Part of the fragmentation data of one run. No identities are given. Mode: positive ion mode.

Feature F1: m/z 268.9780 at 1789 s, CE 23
m/z  RelativeIntensity
54.0334  1000
59.9692  830
139.1678  857
194.0229  996
219.8013  916
228.7662  870

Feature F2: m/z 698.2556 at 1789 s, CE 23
m/z  RelativeIntensity
80.9481  519
89.8726  529
221.0852  548
225.0434  646
237.0816  485
239.0948  1000
283.1202  503
295.1025  648
299.0619  711
369.1220  829
394.4857  439
509.7564  503
564.2770  468
585.1446  501
661.3743  619

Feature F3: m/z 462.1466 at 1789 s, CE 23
m/z  RelativeIntensity
63.0497  928
120.8791  805
130.1647  730
152.1198  1000
213.8426  767
227.1836  939

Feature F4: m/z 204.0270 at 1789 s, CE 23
m/z  RelativeIntensity
54.0511  155
81.0102  134
202.0659  316
204.0267  1000

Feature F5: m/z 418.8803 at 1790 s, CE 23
m/z  RelativeIntensity
73.0685  453
154.0689  482
173.2118  558
202.0890  1000
258.3018  485
350.8904  846

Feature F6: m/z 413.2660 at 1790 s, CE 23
m/z  RelativeIntensity
156.1430  155
303.2589  139
338.0379  134
370.6889  141
413.2670  1000

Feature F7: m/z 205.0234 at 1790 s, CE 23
m/z  RelativeIntensity
88.9782  153
103.9823  83
126.9550  99
205.0232  1000

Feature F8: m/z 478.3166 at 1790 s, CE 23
m/z  RelativeIntensity
73.8818  775
129.9269  810
153.8060  913
161.1965  874
183.1371  809
186.9050  836
299.0336  1000
396.7826  871

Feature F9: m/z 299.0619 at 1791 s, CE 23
m/z  RelativeIntensity
54.9008  943
62.0008  1000
134.0028  862

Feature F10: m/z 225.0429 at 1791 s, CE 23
m/z  RelativeIntensity
62.9332  466
88.9781  580
225.0423  1000

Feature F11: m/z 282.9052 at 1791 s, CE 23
m/z  RelativeIntensity
74.3548  848
81.4927  766
82.5264  1000
82.6009  675
94.9198  676
95.7970  757
104.2911  811
118.3377  820
175.2827  795
243.0795  808
279.6422  814

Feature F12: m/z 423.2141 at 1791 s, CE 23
m/z  RelativeIntensity
51.0660  68
86.1128  67
273.3236  88
423.2147  1000

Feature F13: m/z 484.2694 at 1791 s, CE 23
m/z  RelativeIntensity
209.0198  332
345.2133  335
349.3461  371
447.7121  402
484.2756  1000

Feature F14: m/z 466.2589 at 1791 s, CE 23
m/z  RelativeIntensity
65.0947  805
107.0485  802
215.7746  776
308.3648  1000
450.5154  798

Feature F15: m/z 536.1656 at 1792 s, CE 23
m/z  RelativeIntensity
83.8950  272
88.9783  331
88.9953  263
155.0620  296
159.9691  290
211.9248  317
242.9863  293
249.2861  278
281.0505  448
290.0869  272
299.0621  1000
407.7215  359
415.0368  639
503.1082  512

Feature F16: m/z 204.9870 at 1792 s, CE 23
m/z  RelativeIntensity
88.9781  200
204.9870  1000

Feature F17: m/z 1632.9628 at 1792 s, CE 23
m/z  RelativeIntensity
304.6830  890
317.2261  839
426.7174  809
487.2488  1000
541.7457  836
617.2548  842
757.3898  811
772.2721  802
804.5605  831
823.1740  976
890.1818  834

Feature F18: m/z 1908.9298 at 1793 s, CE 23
m/z  RelativeIntensity
161.3499  549
187.8191  639
202.0889  1000
271.6275  580
333.0964  639
706.9743  678
1066.0707  700
1171.7123  759
1308.9191  677
1394.8998  682
1447.8005  649
1523.3323  644
1764.6256  780
1773.9611  697

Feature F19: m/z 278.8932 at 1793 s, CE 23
m/z  RelativeIntensity
53.9616  1000
94.0946  968
231.2162  916

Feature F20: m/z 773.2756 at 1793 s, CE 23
m/z  RelativeIntensity
90.9767  895
163.0920  858
243.1733  905
320.0471  906
419.2983  1000
492.0568  887
717.6209  971

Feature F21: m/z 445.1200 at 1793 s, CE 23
m/z  RelativeIntensity
103.9204  463
182.8936  427
202.0890  1000
359.0283  874
377.0110  431
388.8229  443
429.0872  585

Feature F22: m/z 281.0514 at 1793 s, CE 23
m/z  RelativeIntensity
79.0707  557
96.0382  613
174.8154  639
202.0656  1000
281.0498  966

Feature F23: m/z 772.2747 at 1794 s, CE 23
m/z  RelativeIntensity
80.9479  953
81.8792  834
107.9669  946
164.0638  704
208.0336  864
351.9659  880
355.3471  777
369.1214  848
671.4166  813
751.5908  1000

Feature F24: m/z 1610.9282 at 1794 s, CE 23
m/z  RelativeIntensity
192.5361  798
208.2693  792
231.1314  782
296.1076  733
305.6464  1000
328.9483  805
430.9764  885
915.0045  884
1236.8278  956

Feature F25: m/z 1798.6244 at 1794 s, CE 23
m/z  RelativeIntensity
192.9092  899
239.5898  905
255.0941  868
399.0790  792
527.6831  1000
589.2468  981
934.1431  908

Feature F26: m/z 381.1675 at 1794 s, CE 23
m/z  RelativeIntensity
93.9947  61
96.0545  60
117.9666  58
137.0932  59
145.0489  62
343.7416  69
381.1675  1000

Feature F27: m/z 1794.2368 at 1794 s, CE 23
m/z  RelativeIntensity
172.5997  602
195.6947  578
202.0888  1000
216.9260  513
262.2096  548
273.2840  543
282.5198  540
536.6025  600
538.4222  770
844.4030  639
1149.1675  593
1192.4424  611
1272.4761  648
1291.3535  684
1496.7622  604
1564.6299  692

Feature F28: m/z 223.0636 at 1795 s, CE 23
m/z  RelativeIntensity
68.9549  126
97.0111  172
123.9646  151
223.0634  1000

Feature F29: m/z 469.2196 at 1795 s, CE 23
m/z  RelativeIntensity
158.8362  246
193.8287  288
430.2417  241
435.1486  229
436.7274  254
469.2195  1000

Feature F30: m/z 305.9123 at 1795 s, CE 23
m/z  RelativeIntensity
51.5079  815
54.1499  864
59.8644  882
67.0636  982
73.8543  768
78.6382  806
80.3541  974
88.4445  820
113.4869  986
123.2510  867
126.4089  827
153.6665  1000
178.3351  853

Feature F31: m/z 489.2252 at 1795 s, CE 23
m/z  RelativeIntensity
70.0116  82
138.0936  64
242.3072  74
489.2245  1000

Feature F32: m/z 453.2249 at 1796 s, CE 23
m/z  RelativeIntensity
232.1732  270
266.7457  286
287.1770  354
305.7626  317
374.3364  325
392.0351  349
403.2673  283
453.2245  1000

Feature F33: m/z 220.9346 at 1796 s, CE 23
m/z  RelativeIntensity
89.0540  175
90.9766  1000

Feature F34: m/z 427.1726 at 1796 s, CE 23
m/z  RelativeIntensity
54.9504  173
88.9781  196
135.8801  171
190.1440  166
406.2649  190
411.9877  219
427.1733  1000

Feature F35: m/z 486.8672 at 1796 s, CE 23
m/z  RelativeIntensity
52.1022  553
53.3020  628
58.0979  629
87.6762  670
122.8897  716
139.5014  621
202.0658  1000
291.8804  602

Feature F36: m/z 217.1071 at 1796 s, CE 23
m/z  RelativeIntensity
85.9391  206
146.1618  167
155.0709  183
217.1065  1000

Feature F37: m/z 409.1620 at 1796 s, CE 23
m/z  RelativeIntensity
249.2254  249
256.0715  273
354.2780  284
409.1617  1000

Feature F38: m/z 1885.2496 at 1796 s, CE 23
m/z  RelativeIntensity
157.0443  723
233.6947  702
256.1461  723
275.8469  610
281.7998  688
299.1312  1000
482.7588  647
1123.5745  754

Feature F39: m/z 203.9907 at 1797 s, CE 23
m/z  RelativeIntensity
47.9092  95
50.0438  101
88.9778  122
203.9904  1000

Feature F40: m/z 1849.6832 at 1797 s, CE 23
m/z  RelativeIntensity
487.1613  748
654.1854  704
823.3622  1000
1210.2109  985
1501.3625  870

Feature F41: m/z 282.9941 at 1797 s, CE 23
m/z  RelativeIntensity
51.8118  958
52.2926  922
53.4274  864
62.9663  964
97.8328  1000
102.0545  921
221.6731  929
236.5606  856

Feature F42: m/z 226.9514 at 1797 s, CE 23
m/z  RelativeIntensity
54.1878  774
55.2889  1000
103.8239  914
120.8844  858
150.5989  844
169.6718  925
205.5708  756

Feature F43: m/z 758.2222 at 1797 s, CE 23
m/z  RelativeIntensity
80.9479  54
141.1481  49
149.0451  87
167.0559  74
221.0847  193
225.0439  61
239.0950  270
281.0512  316
299.0617  1000
341.0173  64
355.0699  410
359.0285  390
415.0356  302
429.0888  579
503.1064  513
577.8878  52
643.4100  46
758.2191  56

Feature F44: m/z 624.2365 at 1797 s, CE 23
m/z  RelativeIntensity
71.9732  759
88.0019  817
116.8956  785
295.1039  1000
303.0280  811
333.1512  829

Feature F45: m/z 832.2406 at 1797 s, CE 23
m/z  RelativeIntensity
167.1706  120
221.0843  162
239.0953  162
245.9392  130
269.7280  118
281.0518  123
299.0618  330
355.0704  1000
359.0278  125
415.0361  134
429.0878  162
440.3855  118
591.8209  111

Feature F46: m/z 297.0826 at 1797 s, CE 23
m/z  RelativeIntensity
55.4323  966
56.3279  932
61.1140  909
68.0575  901
73.8131  800
89.2045  931
90.4768  1000
95.7838  937
110.4599  964
127.3869  870
151.9326  904
217.6471  876

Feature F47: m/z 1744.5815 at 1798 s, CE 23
m/z  RelativeIntensity
156.7273  591
202.0889  1000
232.8845  575
285.1554  526
297.7423  543
362.9664  559
383.2475  677
387.2849  594
408.6775  504
429.2573  556
495.1408  598
716.4101  563
777.1158  600
986.5772  612

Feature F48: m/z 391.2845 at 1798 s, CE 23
m/z  RelativeIntensity
56.1062  497
61.2611  637
61.8305  571
73.4970  464
73.7324  526
87.6692  487
98.7728  599
109.4774  481
114.3506  476
121.7322  488
151.4070  530
178.5060  468
182.2059  556
202.0657  1000
206.3291  538
323.4158  694
362.7680  521

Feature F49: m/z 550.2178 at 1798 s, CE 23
m/z  RelativeIntensity
59.0070  790
80.0325  1000
94.0136  866
130.0621  957
135.9302  820
139.0697  846
254.8166  912
399.9235  925
456.1228  939

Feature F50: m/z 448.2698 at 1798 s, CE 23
m/z  RelativeIntensity
103.9954  964
120.8484  889
123.0489  871
132.9668  974
209.7549  1000
243.1542  915
253.2128  974

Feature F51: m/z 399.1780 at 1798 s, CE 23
m/z  RelativeIntensity
54.9305  25
65.9873  24
87.9810  26
277.8636  25
314.0551  25
354.2877  27
370.8814  30
399.1779  1000

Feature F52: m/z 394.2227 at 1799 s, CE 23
m/z  RelativeIntensity
51.2309  974
51.5643  969
55.4965  861
59.3618  871
61.7587  907
63.1945  920
63.7299  823
66.5137  1000
118.6845  972
121.0656  882
212.0537  929
315.6447  853
322.5468  911

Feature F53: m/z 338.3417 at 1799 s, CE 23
m/z  RelativeIntensity
181.9525  284
198.0718  281
259.1145  295
338.3417  1000

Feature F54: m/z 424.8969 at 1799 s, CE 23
m/z  RelativeIntensity
60.0093  502
119.0223  536
202.0658  1000
220.8783  699
315.9045  553

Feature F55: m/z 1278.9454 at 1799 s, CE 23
m/z  RelativeIntensity
303.6742  722
320.9769  748
333.8239  739
426.3322  801
555.5748  849
613.0306  848
1086.1622  779
1117.2644  1000
1228.8884  932

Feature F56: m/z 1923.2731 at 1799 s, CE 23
m/z  RelativeIntensity
191.5568  802
226.8568  725
381.0256  1000
570.1491  757

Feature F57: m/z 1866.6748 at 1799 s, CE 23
m/z  RelativeIntensity
202.7427  814
204.2823  1000
363.8485  869
427.1797  716
511.2409  850
726.3902  796
888.6829  849
997.0215  860
1097.0916  865

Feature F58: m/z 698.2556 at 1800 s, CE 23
m/z  RelativeIntensity
87.0070  407
107.9667  377
146.9861  324
202.0656  650
221.0848  601
239.0957  808
252.1389  429
295.1028  1000
299.0604  546
313.8475  372
328.1296  385
369.1221  621
414.2771  395
520.8664  328
613.7215  403
627.4761  328
675.9675  397

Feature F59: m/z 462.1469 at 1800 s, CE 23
m/z  RelativeIntensity
59.9722  887
68.9713  1000
76.1113  787
116.8932  922
264.2017  858

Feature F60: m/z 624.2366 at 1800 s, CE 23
m/z  RelativeIntensity
67.8831  721
88.8736  864
88.9784  1000
232.9249  845
304.1645  805
349.3173  860
419.6770  924

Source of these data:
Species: Homo sapiens
Instrument: Thermo Orbitrap Exploris 240
Run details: treatment: HCMV infection (TB40/E-GFP); strain: HFF-hTERT fibroblasts; time: 72 hours post infection; material: cultured fibroblast cells; sample source: Primary human fibroblast cells (HFF)
Title: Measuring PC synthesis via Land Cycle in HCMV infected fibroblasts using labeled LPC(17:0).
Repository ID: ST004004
